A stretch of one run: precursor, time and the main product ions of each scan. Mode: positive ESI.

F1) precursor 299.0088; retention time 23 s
135.0021 100
299.0082 58
186.9999 7
217.0041 7
130.9373 5
217.0806 4
98.9178 4
135.0791 3
243.0629 3
112.8931 3
166.9480 2
104.9927 2
216.9326 2
216.8257 2
198.9557 2

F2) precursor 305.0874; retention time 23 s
305.0865 100
120.9758 50
246.9499 6
244.9508 6
222.9045 5
140.9367 5
112.8935 4
114.8924 4
82.9457 3
261.0936 3
80.9482 2
222.9855 2
222.9328 2
246.7830 2
138.9365 2
180.0992 1
188.8229 1
164.9931 1

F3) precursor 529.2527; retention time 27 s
469.2317 100
529.2483 25
447.2532 5
467.2167 4

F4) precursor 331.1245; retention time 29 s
271.1021 100
104.9919 92
331.1236 72

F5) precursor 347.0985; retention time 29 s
120.9652 100
287.0757 80
347.0967 53

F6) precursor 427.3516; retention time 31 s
356.2668 100
374.2775 50
392.2884 13
338.2563 10
320.2458 5
355.2640 4
246.1571 3
214.1677 3
373.2730 2
410.3005 2

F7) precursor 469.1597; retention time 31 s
355.2624 100
373.2727 79
391.2828 20
409.1638 14
409.2975 12
452.1694 10
337.2512 6
416.3261 6
319.2435 4
243.0158 3
245.1572 3
243.0743 3
398.3102 2
227.1789 2
213.1614 2

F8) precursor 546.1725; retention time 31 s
320.0449 100
486.2090 66
546.1747 18
485.2069 7
484.1973 5
320.1096 4
319.1007 2
431.2807 2

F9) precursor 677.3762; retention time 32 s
451.2392 100
677.3708 40
425.1386 14
617.1818 6
437.1909 5
409.1612 4
453.1722 3
291.0743 2

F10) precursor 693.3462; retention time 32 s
467.2168 100
437.1949 26
693.3542 25
453.1649 10
285.1468 7
425.1434 6
467.1260 5
673.2529 5
409.1673 4
453.2554 4
455.1797 3
631.1191 3
447.1224 3
633.1699 3
633.2234 2
454.1693 2
427.1487 2
447.2514 2

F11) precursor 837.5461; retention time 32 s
837.5483 100
431.2753 49
429.2603 21
820.5901 19
425.1365 14
451.1381 11
453.1686 10
437.1920 7
447.2509 4
374.2759 3
427.1388 3
427.3279 3
428.3293 2
455.1702 2
375.2752 2
356.2663 2
385.0556 2
777.3740 2

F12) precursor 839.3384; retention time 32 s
453.1672 100
425.1358 57
839.3406 10
431.2785 3

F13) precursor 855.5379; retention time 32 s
855.5366 100
447.2504 93
425.1357 22
453.1664 10
469.1636 9
439.2021 5
469.2289 4
438.1971 3
440.2043 3
437.1951 3
441.2009 2

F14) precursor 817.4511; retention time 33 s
409.1619 100
817.4446 61
373.2723 16
355.2634 12
453.1643 12
403.1775 5
799.5674 4
455.1685 3
427.3336 3
438.1955 2
755.2941 2
437.1887 2
439.2054 2
403.2609 2

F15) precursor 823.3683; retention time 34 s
437.1934 100
823.3654 30
409.1623 27

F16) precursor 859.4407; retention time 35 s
453.1662 100
473.2614 79
445.2330 17
437.1944 8
455.1761 2
725.3064 2
799.2928 2

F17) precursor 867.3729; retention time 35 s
453.1656 100
455.0640 28
454.8822 19
454.3960 13
867.3680 13
454.7238 11
454.0587 9
451.7281 5

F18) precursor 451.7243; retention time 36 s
435.1637 100
373.2729 41
355.2627 40
337.2514 22
433.3016 17
391.3281 16
433.3162 13
417.3080 12
377.0963 12
435.3003 8
434.3143 8
415.3022 8
161.1344 8
357.2939 8
355.2487 8
355.2841 8
347.0833 8
229.0047 7

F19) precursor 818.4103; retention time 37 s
415.2115 100
432.2383 56
818.4103 28
387.1805 28
404.2073 18
119.0862 9
281.1387 6
135.0807 2

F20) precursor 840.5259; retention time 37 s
454.1717 100
453.1675 95
425.1356 27
426.1395 24
415.2109 21
432.2363 16
840.5256 9

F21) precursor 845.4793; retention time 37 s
437.1942 100
845.4703 90
453.1689 29
415.2122 20
432.2366 16
416.2159 9
433.2451 6
455.1614 4
431.2278 3
119.0864 3
414.2007 2
454.1721 2

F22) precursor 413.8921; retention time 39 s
397.0591 100
397.2102 100
119.0890 91
133.0669 88
379.2981 87
263.1306 77
397.2847 67
277.1739 37
88.1122 37
396.3063 33
267.1200 27
135.0793 26

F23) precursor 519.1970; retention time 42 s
437.1929 100
519.1964 17
459.1747 6

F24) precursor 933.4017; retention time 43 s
437.1924 100
519.1955 65
933.3988 57
873.3813 40
459.1758 17
519.3206 6
453.1656 4
416.2163 2

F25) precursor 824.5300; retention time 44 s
438.1983 100
437.1934 84
415.2094 31
432.2384 13
409.1739 8
824.5212 8
410.1786 5
119.0850 3

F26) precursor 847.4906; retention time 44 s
415.2114 100
416.2158 96
432.2384 52
433.2427 50
119.0859 14
281.1390 11
282.1429 6
120.0890 5
135.0805 5
295.1192 3
398.2034 3
397.2028 3

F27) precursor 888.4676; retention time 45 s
474.2668 100
473.2631 76
888.4606 18
457.2202 11
415.2110 4
59.0632 2

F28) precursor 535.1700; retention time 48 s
453.1681 100
535.1677 29
475.1493 12
437.1914 8

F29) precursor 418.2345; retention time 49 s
119.0860 100
120.0896 92
121.0929 23
135.0803 18
249.1141 15
267.1214 14
136.0847 13
133.0641 11
209.1166 10
191.1051 7
383.2255 7
284.1488 7
283.1442 7
401.2226 7
401.1900 6
377.1308 6
137.0848 6
134.0682 5

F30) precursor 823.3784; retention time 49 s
437.1931 100
823.3774 54
409.1705 26
455.1649 4
453.1649 4
438.1965 3
408.1869 2
439.1962 2

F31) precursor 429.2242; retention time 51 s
429.2306 100
119.0864 34
133.1024 26
369.1837 18
313.1183 15
135.0800 4
149.0975 3
59.0644 3
133.0662 2
295.1528 2
131.0851 1
83.0500 1
412.2480 1
105.0693 1
411.2214 1
281.1362 1
412.2938 1
411.2731 1

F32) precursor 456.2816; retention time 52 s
88.1138 100
59.0631 45
439.3372 37
156.1395 11
421.3302 10
403.3242 8
60.0653 5
385.3165 5
119.0873 5
439.2528 5
454.7146 4
88.0782 4
375.3245 3
397.1961 3
327.2045 3

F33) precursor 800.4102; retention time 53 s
415.2118 100
369.1813 48
800.4130 38
432.2384 37
386.2083 27
119.0855 8
281.1384 7
313.1207 7
397.2029 3
399.1966 2

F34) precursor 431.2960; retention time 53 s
431.2974 100
414.1992 41
133.0660 20
280.1231 14
134.0685 13
415.2112 11
279.1236 11
264.1341 9
251.1269 5
119.0855 5
263.1319 5
396.1803 4
395.2915 4
396.2001 4
377.2875 3
252.1287 3
413.3027 3
281.1434 3

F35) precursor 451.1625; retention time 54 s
451.1638 100
395.1051 25
331.1315 21
434.1797 16
433.1557 9
387.1928 9
377.0912 8
175.0168 6
119.0844 3
321.0262 3
275.0682 3
165.0336 3
147.0192 2
120.0892 2
231.0784 2
313.1201 1
339.0451 1
398.3131 1

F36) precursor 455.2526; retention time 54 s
455.2524 100
59.0630 34
453.7329 2
438.3368 2
453.7016 1

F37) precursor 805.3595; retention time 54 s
437.1927 100
391.1816 17
407.1803 4

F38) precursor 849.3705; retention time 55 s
435.1651 100
437.1942 53
849.3771 49
453.1684 15
417.2173 11
416.2164 10
415.2137 6
418.2242 5
433.2386 4
434.2488 4
435.2459 2
432.2444 2

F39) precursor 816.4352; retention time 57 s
415.2100 100
432.2390 43
816.4323 39
251.1282 36
385.2022 29
402.2276 24
133.0644 8
119.0854 7
281.1406 6
419.1833 3
397.2000 2
135.0809 2

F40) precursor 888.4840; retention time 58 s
888.4881 100
474.2846 99
439.2485 85
415.2128 32
457.2610 28
261.1139 24
263.1277 23
432.2377 18
119.0856 13
397.2012 10
456.2738 8
473.2630 6
281.1354 4
323.1921 3
828.2415 3
414.2299 2
504.2895 2
161.1302 2

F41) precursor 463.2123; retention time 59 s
463.2141 100
59.0623 13
422.1661 9
422.1862 9
446.2398 4
421.1899 3
433.2192 3
342.0273 2
433.1937 2
227.0210 2
433.1728 2
428.2310 1
446.3535 1
301.1340 1
343.2051 1
257.0327 1
257.0466 1
428.3325 1

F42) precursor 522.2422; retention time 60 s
449.1492 100
522.2430 51
505.2237 51
393.0881 33
105.0698 8
385.1634 8
337.0256 7
265.1075 6
260.9945 5
437.1996 3
119.0479 3
479.2242 3
346.2738 2

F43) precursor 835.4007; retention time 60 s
437.1956 100
421.1968 53
453.1790 15
453.1635 7
407.1817 7
451.1938 6
420.1835 6
421.1309 5
438.1831 5
419.1966 4
775.2538 3
439.2138 3
434.1817 3
775.2951 2
423.1655 2
421.2370 2
421.3326 2

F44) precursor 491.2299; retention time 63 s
491.2362 100
59.0626 14
432.2190 5
455.3483 4
473.3596 3
473.3841 2
456.2426 2
340.1849 1
473.3425 1
431.2468 1
119.0822 1
431.2181 1
437.3582 1
474.2321 1
456.3512 1
471.3351 1
473.1289 1
435.1907 1

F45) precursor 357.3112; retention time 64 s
357.3112 100
59.0622 96
340.1783 31
284.1136 19
228.0508 11
283.1100 11
340.3565 10
227.0405 9
256.9690 7
100.1115 7
198.1298 5
227.0566 4
255.1047 4
129.0692 4
340.2718 3
281.2422 3
88.1141 2
133.0650 2

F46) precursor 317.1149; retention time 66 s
282.2484 100
317.1145 64
300.2620 56
264.2402 16
281.2437 10
246.2332 9
299.2610 7
254.2511 6
236.2476 6
57.0731 3
109.1012 3
155.1404 3
142.1308 3
180.1837 3
256.9695 3
124.1204 3
156.1450 2
83.0869 2

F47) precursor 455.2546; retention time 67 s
455.2528 100
59.0623 36
414.2705 2
384.3303 1
402.3406 1
397.2000 1
119.0856 1

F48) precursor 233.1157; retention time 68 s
133.0649 100
174.1048 38
119.0808 37
145.1023 32
173.1343 29
196.9430 27
135.0825 17
216.0951 14
215.1376 14
105.0715 10
173.9875 6
161.0956 6
159.1204 6
156.0712 6

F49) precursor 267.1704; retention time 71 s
98.9838 100
267.1682 61
155.0456 41
211.1084 26
164.9509 14
80.9757 7
133.0666 5
225.1129 3
149.0202 3
250.2113 3
193.1190 2
166.0441 2
154.0841 2

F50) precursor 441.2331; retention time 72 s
441.2335 100
424.3335 38
59.0623 19
424.2384 13
380.9327 11
424.3570 9
119.0840 8
348.7207 7
177.1116 6
383.3118 6
366.2255 5
133.0864 5
340.2033 5
406.3105 5
405.3495 5
397.2688 5
283.1816 5
211.1554 4

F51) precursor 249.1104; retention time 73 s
133.0647 100
249.1093 48
231.1028 15
105.0711 12
69.0347 8
219.1197 7
151.0717 7
143.0879 6
131.0798 4
232.1104 4
166.1398 4
79.0560 3
77.0377 3
187.1090 2
159.1099 2

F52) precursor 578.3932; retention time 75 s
520.3398 100
578.3940 16
184.0727 14
502.3298 6
451.1648 2

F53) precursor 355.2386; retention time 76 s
355.2358 100
59.0622 52
149.0236 14
175.0102 6
205.0883 5
299.1384 4
229.0425 4
338.2158 4
337.2068 2
337.2276 2
143.0731 2
135.1221 2
157.1023 2
241.1922 2
221.1244 2
279.1688 1
119.0865 1

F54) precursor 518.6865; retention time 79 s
88.1121 100
459.2577 63
421.3503 43
184.0758 39
415.2115 38
427.2132 28
501.2857 20
459.2224 20
313.2936 19
119.0864 16
415.2000 16
500.3072 14
469.2487 13
381.3178 12
146.9788 11
496.7823 10
335.2539 8
313.2626 8

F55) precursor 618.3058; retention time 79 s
618.3089 100
558.2867 14
502.2594 7
104.1070 3
319.1953 3
455.1908 3
559.1623 3
443.1885 2
499.2194 2
559.1927 1
162.9487 1
499.1981 1
439.1952 1
455.3434 1
487.1763 1
545.1643 1
294.0480 1

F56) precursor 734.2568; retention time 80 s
616.1786 100
674.2263 24
734.2533 16

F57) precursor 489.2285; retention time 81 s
489.2278 100
59.0621 25
472.2785 16
416.2176 10
119.0842 6
120.0865 3
415.2208 2
136.0852 1
135.0823 1
487.6757 1
296.1218 1
282.1376 1
295.1124 1
471.3007 1
232.1096 1
471.3225 1
453.3453 1
433.1142 1

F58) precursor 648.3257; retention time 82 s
648.3220 100
566.3180 88
507.2479 35
485.2032 24
588.3010 15
520.3472 8
104.1086 4
586.2119 2
590.3168 2
631.1793 2

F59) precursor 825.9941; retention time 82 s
566.3170 100
542.3204 86
825.9841 83
483.2448 19
507.2487 18
590.3222 8
619.1641 8
104.1074 7
619.2015 7
531.2388 6
722.3199 5
766.2519 5
558.2893 5
567.3226 4
544.3417 4
722.2888 4
531.2593 3
461.2153 3

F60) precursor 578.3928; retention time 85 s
520.3391 100
578.3922 16
184.0726 10
502.3277 7
451.1652 3
561.2761 3
104.1067 2

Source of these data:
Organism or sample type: Mus musculus
Study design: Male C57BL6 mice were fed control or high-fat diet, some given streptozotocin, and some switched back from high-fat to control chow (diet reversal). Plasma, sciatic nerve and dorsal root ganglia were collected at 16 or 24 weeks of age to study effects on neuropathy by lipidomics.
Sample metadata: time: 24 weeks of age; treatment: high-fat diet plus streptozotocin, diet reversed to control; material: plasma; strain: C57BL/6
Title: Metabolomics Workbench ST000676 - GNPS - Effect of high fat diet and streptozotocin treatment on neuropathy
